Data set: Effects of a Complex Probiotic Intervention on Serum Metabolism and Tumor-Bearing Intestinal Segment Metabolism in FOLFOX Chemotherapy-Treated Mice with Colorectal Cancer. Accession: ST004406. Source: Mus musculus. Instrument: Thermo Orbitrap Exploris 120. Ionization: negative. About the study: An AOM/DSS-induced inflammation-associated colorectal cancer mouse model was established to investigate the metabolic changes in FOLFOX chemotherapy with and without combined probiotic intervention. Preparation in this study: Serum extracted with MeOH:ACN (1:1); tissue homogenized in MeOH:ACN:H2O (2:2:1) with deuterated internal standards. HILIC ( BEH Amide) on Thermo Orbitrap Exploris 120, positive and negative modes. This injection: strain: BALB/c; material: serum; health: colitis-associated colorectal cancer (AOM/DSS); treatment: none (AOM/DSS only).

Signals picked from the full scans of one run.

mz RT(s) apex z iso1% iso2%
278.980 172 4.3e5 - - -
646.046 172 3.4e5 - - -
662.016 172 2.7e5 - - -
787.031 172 2.6e5 - - -
199.072 172 2.2e5 - - -
387.106 172 1.8e5 - - -
81.953 172 1.5e5 - - -
474.108 172 1.3e5 - - -
381.083 172 9.4e4 - - -
133.014 172 9.1e4 - - -
233.056 172 7.5e4 - - -
125.006 173 1.4e6 - - -
286.059 173 6.7e5 - - -
411.982 173 4.6e5 - - -
537.004 173 3.4e5 - - -
346.989 173 3.0e5 - - -
396.004 173 2.3e5 - - -
491.122 173 2.0e5 - - -
554.156 173 2.0e5 - - -
283.067 173 1.9e5 - - -
181.000 173 1.9e5 - - -
266.018 173 1.3e5 - - -
307.138 173 1.3e5 - - -
328.235 173 9.6e4 - - -
145.039 173 6.6e4 - - -
307.046 173 5.7e4 - - -
332.078 174 9.5e5 2 31 -
286.977 174 9.0e5 - - -
492.118 174 8.1e5 1 18 -
403.101 174 7.0e5 - - -
125.004 174 6.8e5 - - -
555.153 174 3.5e5 1 20 -
558.984 174 2.5e5 - - -
242.077 174 2.2e5 - - -
364.091 174 1.6e5 - - -
288.973 174 1.4e5 - - -
464.106 174 1.2e5 - - -
338.011 174 9.6e4 - - -
245.059 174 9.6e4 - - -
307.263 174 7.9e4 - - -
166.017 174 7.8e4 - - -
171.102 174 7.5e4 - - -
95.013 174 1.5e6 - - -
181.028 174 1.3e6 - - -
281.995 174 7.5e5 - - -
206.010 174 5.8e5 - - -
211.039 174 4.9e5 - - -
103.040 174 4.5e5 - - -
484.132 174 3.9e5 - - -
115.040 174 3.0e5 - - -
227.128 174 2.1e5 - - -
221.984 174 1.9e5 - - -
514.100 174 1.3e5 - - -
166.028 174 1.3e5 - - -
173.081 174 1.2e5 - - -
285.270 174 9.5e4 - - -
251.095 174 9.0e4 - - -
461.311 174 8.2e4 - - -
210.016 174 7.2e4 - - -
329.028 174 6.9e4 - - -
90.009 174 6.8e4 - - -
203.028 174 5.7e4 - - -
87.008 175 1.9e6 1 4 -
546.171 175 1.4e6 - - -
125.024 175 1.1e6 1 7 -
221.066 175 8.2e5 1 10 -
326.108 175 7.0e5 - - -
83.013 175 6.7e5 - - -
73.029 175 5.3e5 - - -
268.067 175 4.6e5 - - -
103.003 175 3.4e5 - - -
97.029 175 3.3e5 - - -
218.006 175 3.2e5 1 23 -
195.050 175 2.5e5 - - -
116.035 175 2.4e5 - - -
88.004 175 2.4e5 - - -
173.056 175 2.3e5 - - -
99.045 175 2.0e5 - - -
363.999 175 2.0e5 - - -
255.071 175 2.0e5 - - -
321.066 175 2.0e5 - - -
105.019 175 2.0e5 - - -
169.061 175 1.9e5 - - -
203.022 175 1.6e5 - - -
223.019 175 1.6e5 - - -
253.055 175 1.6e5 - - -
155.046 175 1.5e5 - - -
309.064 175 1.5e5 - - -
333.058 175 1.5e5 - - -
202.071 175 1.3e5 - - -
222.061 175 1.3e5 - - -
174.992 175 1.3e5 - - -
81.034 175 1.1e5 - - -
463.326 175 1.0e5 - - -
325.183 175 8.2e4 - - -
413.289 175 8.2e4 - - -
261.058 175 6.3e4 - - -
329.247 175 5.9e4 - - -
183.035 176 3.6e5 - - -
299.005 176 3.0e5 - - -
226.082 176 2.5e5 - - -
381.007 176 1.2e5 - - -
401.074 176 1.2e5 - - -
185.056 176 1.0e5 - - -
449.107 176 1.0e5 - - -
134.046 176 9.0e4 - - -
304.150 176 8.8e4 - - -
171.040 176 6.3e4 - - -
158.045 176 5.7e4 - - -
208.984 176 3.7e5 - - -
283.029 176 2.4e5 - - -
199.010 176 6.7e4 - - -
303.232 177 8.9e5 - - -
210.038 177 3.7e5 - - -
261.027 177 2.0e5 - - -
102.056 177 1.9e5 - - -
132.867 177 1.7e5 - - -
302.072 177 1.5e5 - - -
452.082 177 1.3e5 - - -
119.976 177 1.3e5 - - -
314.064 177 1.2e5 - - -
157.025 177 7.0e4 - - -
248.972 177 4.9e4 - - -
224.958 177 3.8e4 - - -
131.090 177 3.8e4 - - -
188.035 177 3.1e4 - - -
341.083 178 1.2e6 1 11 3
274.060 178 2.3e5 - - -
325.087 178 2.3e5 - - -
204.087 178 2.1e5 - - -
245.113 178 1.7e5 - - -
323.134 178 1.7e5 - - -
217.082 178 1.1e5 - - -
267.232 178 1.1e5 - - -
398.122 178 9.3e4 - - -
258.082 178 7.4e4 - - -
642.090 178 5.3e4 - - -
425.123 178 5.1e4 - - -
271.227 178 4.0e4 - - -
199.037 178 1.6e6 - - -
365.088 178 9.5e4 - - -
143.991 178 6.9e4 - - -
293.068 178 4.0e4 - - -
182.988 178 3.3e4 - - -
270.251 178 3.0e4 - - -
766.925 179 8.5e5 2 69 -
736.915 179 7.5e5 2 77 -
765.918 179 5.0e5 2 75 -
735.907 179 3.7e5 2 84 -
162.939 179 2.4e5 - - -
335.079 179 6.3e4 - - -
378.241 179 6.2e4 - - -
415.306 179 4.0e4 - - -
255.250 179 3.7e4 - - -
160.061 179 3.3e4 - - -
328.106 180 4.0e5 - - -
277.073 180 2.8e5 - - -
769.948 180 2.6e5 - - -
739.938 180 2.1e5 - - -
307.083 180 1.9e5 - - -
738.930 180 1.7e5 - - -
154.036 180 7.8e4 - - -
135.029 180 7.2e4 - - -
269.087 181 1.6e6 1 10 -
278.087 181 1.2e6 1 11 -
271.106 181 4.9e5 - - -
180.066 181 4.7e5 - - -
260.077 181 3.8e5 - - -
528.277 181 3.1e5 - - -
262.092 181 1.7e5 - - -
244.082 181 1.4e5 - - -
181.071 181 1.1e5 - - -
137.024 181 9.5e4 - - -
148.040 181 7.1e4 - - -
361.130 181 7.0e4 - - -
465.968 181 5.8e4 - - -
145.098 181 5.7e4 - - -
263.058 181 5.7e4 - - -
235.083 181 5.3e4 - - -
253.092 181 7.0e5 1 11 -
87.008 181 4.9e5 - - -
177.040 181 4.5e5 - - -
119.017 181 3.8e5 - - -
188.082 181 3.7e5 - - -
313.113 181 3.1e5 - - -
129.019 181 2.2e5 - - -
179.038 181 2.1e5 - - -
217.022 181 1.9e5 - - -
278.043 181 1.9e5 - - -
238.092 181 1.8e5 - - -
147.946 181 1.6e5 - - -
223.081 181 1.5e5 - - -
352.212 181 1.5e5 - - -
218.021 181 1.5e5 - - -
198.074 181 1.4e5 - - -
221.154 181 1.3e5 - - -
267.089 181 1.2e5 - - -
217.011 181 1.1e5 - - -
235.121 181 1.0e5 - - -
147.030 181 1.0e5 - - -
237.061 181 8.8e4 - - -
221.983 181 8.6e4 - - -
151.061 181 8.5e4 - - -
140.035 181 8.5e4 - - -
121.029 181 8.2e4 - - -
201.016 181 7.0e4 - - -
207.050 181 6.7e4 - - -
149.944 181 6.5e4 - - -
223.027 181 4.5e4 - - -
728.741 181 4.4e4 - - -
299.258 181 4.3e4 - - -
170.045 181 3.5e4 - - -
191.055 181 3.3e4 - - -
506.887 182 1.8e6 1 12 36
310.933 182 1.6e6 1 7 24
686.809 182 1.4e6 1 19 55
187.001 182 1.0e6 - - -
784.785 182 8.6e5 1 27 72
744.850 182 7.0e5 - - -
410.001 182 6.1e5 1 9 23
142.975 182 6.0e5 - - -
604.863 182 5.7e5 1 19 45
507.979 182 5.1e5 - - -
434.947 182 5.0e5 - - -
246.020 182 5.0e5 - - -
882.762 182 4.3e5 1 31 73
159.965 182 4.2e5 1 10 -
336.970 182 4.2e5 - - -
337.053 182 3.9e5 - - -
454.917 182 3.4e5 - - -
532.923 182 3.2e5 - - -
842.827 182 3.0e5 - - -
980.738 182 2.5e5 - - -
510.932 182 2.5e5 - - -
353.208 182 2.5e5 - - -
226.048 182 2.3e5 - - -
412.956 182 2.3e5 - - -
982.730 182 2.2e5 - - -
436.905 182 2.2e5 - - -
249.025 182 2.1e5 - - -
238.993 182 2.0e5 - - -
312.024 182 1.9e5 - - -
338.928 182 1.8e5 - - -
605.955 182 1.8e5 - - -
690.808 182 1.7e5 - - -
228.063 182 1.6e5 - - -
411.090 182 1.6e5 - - -
75.008 182 1.6e5 - - -
509.977 182 1.5e5 - - -
452.900 182 1.5e5 - - -
356.939 182 1.4e5 - - -
886.738 182 1.4e5 - - -
391.151 182 1.4e5 - - -
172.985 182 1.3e5 - - -
265.074 182 1.3e5 - - -
453.896 182 1.3e5 - - -
436.945 182 1.2e5 - - -
377.209 182 1.2e5 - - -
379.225 182 1.2e5 - - -
277.032 182 1.2e5 - - -
494.955 182 1.1e5 - - -
842.753 182 1.1e5 - - -
984.721 182 1.1e5 - - -
97.977 182 1.0e5 - - -
551.873 182 1.0e5 - - -
396.979 182 1.0e5 - - -
744.775 182 1.0e5 - - -
608.909 182 1.0e5 - - -
199.001 182 9.9e4 - - -
355.918 182 9.9e4 - - -
412.906 182 9.1e4 - - -
243.074 182 9.1e4 - - -
132.946 182 8.7e4 - - -
435.030 182 8.5e4 - - -
824.722 182 8.4e4 - - -
441.973 182 7.9e4 - - -
510.883 182 7.4e4 - - -
756.760 182 6.6e4 - - -
203.014 182 6.2e4 - - -
689.783 182 6.1e4 - - -
806.741 182 5.8e4 - - -
512.931 182 5.0e4 - - -
122.024 182 4.7e4 - - -
657.789 182 4.1e4 - - -
199.133 182 3.8e4 - - -
146.024 182 3.8e4 - - -
414.954 182 3.6e4 - - -
592.932 182 3.4e4 - - -
588.832 183 1.0e6 1 12 38
392.879 183 9.8e5 1 8 29
505.963 183 8.3e5 - - -
407.986 183 8.2e5 - - -
294.902 183 6.8e5 - - -
490.856 183 6.6e5 1 13 39
114.980 183 6.0e5 - - -
603.939 183 4.6e5 - - -
267.074 183 4.1e5 - - -
221.030 183 4.0e5 - - -
158.969 183 3.9e5 - - -
714.895 183 3.3e5 2 60 -
310.009 183 3.1e5 - - -
242.043 183 2.6e5 - - -
128.071 183 2.5e5 - - -
684.884 183 2.5e5 - - -
648.849 183 2.4e5 1 29 73
314.979 183 2.4e5 - - -
137.996 183 2.1e5 - - -
212.956 183 1.8e5 - - -
196.058 183 1.7e5 - - -
296.900 183 1.5e5 - - -
463.952 183 1.3e5 - - -
742.774 183 1.2e5 - - -
299.001 183 1.1e5 - - -
741.851 183 1.0e5 - - -
209.066 183 1.0e5 - - -
552.872 183 1.0e5 - - -
381.240 183 9.9e4 - - -
840.751 183 9.6e4 - - -
561.929 183 9.5e4 - - -
159.029 183 8.9e4 - - -
839.827 183 8.8e4 - - -
160.992 183 8.7e4 - - -
154.061 183 8.0e4 - - -
202.938 183 8.0e4 - - -
188.999 183 7.7e4 - - -
592.830 183 7.4e4 - - -
171.006 183 7.0e4 - - -
826.717 183 6.9e4 - - -
505.134 183 6.8e4 - - -
171.027 183 6.6e4 - - -
707.772 183 6.5e4 - - -
757.755 183 6.1e4 - - -
365.975 183 5.5e4 - - -
545.898 183 5.3e4 - - -
509.861 183 5.1e4 - - -
103.956 183 4.6e4 - - -
768.811 183 4.4e4 - - -
566.898 183 4.4e4 - - -
447.921 183 4.3e4 - - -
166.050 183 4.1e4 - - -
494.852 183 4.0e4 - - -
125.035 183 3.3e4 - - -
294.118 183 8.1e5 1 11 -
189.066 183 3.5e5 - - -
215.007 183 2.4e5 - - -
550.874 183 1.3e5 - - -
644.798 183 1.3e5 - - -
670.835 183 8.4e4 - - -
197.092 183 8.0e4 - - -
726.744 183 7.9e4 - - -
189.975 184 1.1e5 - - -
203.093 184 8.3e4 - - -
380.256 184 4.9e4 - - -
350.868 185 1.5e5 - - -
448.845 185 1.4e5 - - -
367.104 185 1.2e5 - - -
546.822 185 1.1e5 - - -
277.073 185 9.6e4 - - -
252.892 185 8.7e4 - - -
154.036 185 8.2e4 - - -
299.098 185 7.1e4 - - -
195.050 185 5.1e4 - - -
352.866 185 5.0e4 - - -
450.843 185 4.5e4 - - -
115.003 185 4.4e4 - - -
248.972 185 3.4e4 - - -
301.216 185 3.0e4 - - -
160.061 185 3.0e4 - - -
278.220 185 2.7e4 - - -
155.021 185 2.4e4 - - -
193.025 185 2.3e4 - - -
296.882 185 2.3e4 - - -
248.995 185 2.2e4 - - -
157.087 185 2.1e4 - - -
492.834 185 2.0e4 - - -
139.026 185 1.8e4 - - -
187.072 185 3.4e5 - - -
123.902 185 1.2e5 - - -
432.814 185 8.4e4 - - -
530.791 185 6.7e4 - - -
628.767 185 6.5e4 - - -
125.900 185 5.9e4 - - -
117.954 185 5.2e4 - - -
132.867 185 4.8e4 - - -
251.078 185 3.6e4 - - -
336.835 185 2.9e4 - - -
177.030 185 2.6e4 - - -
532.790 185 2.6e4 - - -
293.212 185 2.3e4 - - -
437.290 185 2.3e4 - - -
433.235 185 2.2e4 - - -
127.897 185 2.0e4 - - -
729.718 185 2.0e4 - - -
236.970 185 1.9e4 - - -
334.837 186 1.2e5 - - -
158.045 186 5.0e4 - - -
238.858 186 3.0e4 - - -
161.944 186 2.2e4 - - -
257.938 186 1.9e4 - - -
178.035 186 1.8e4 - - -
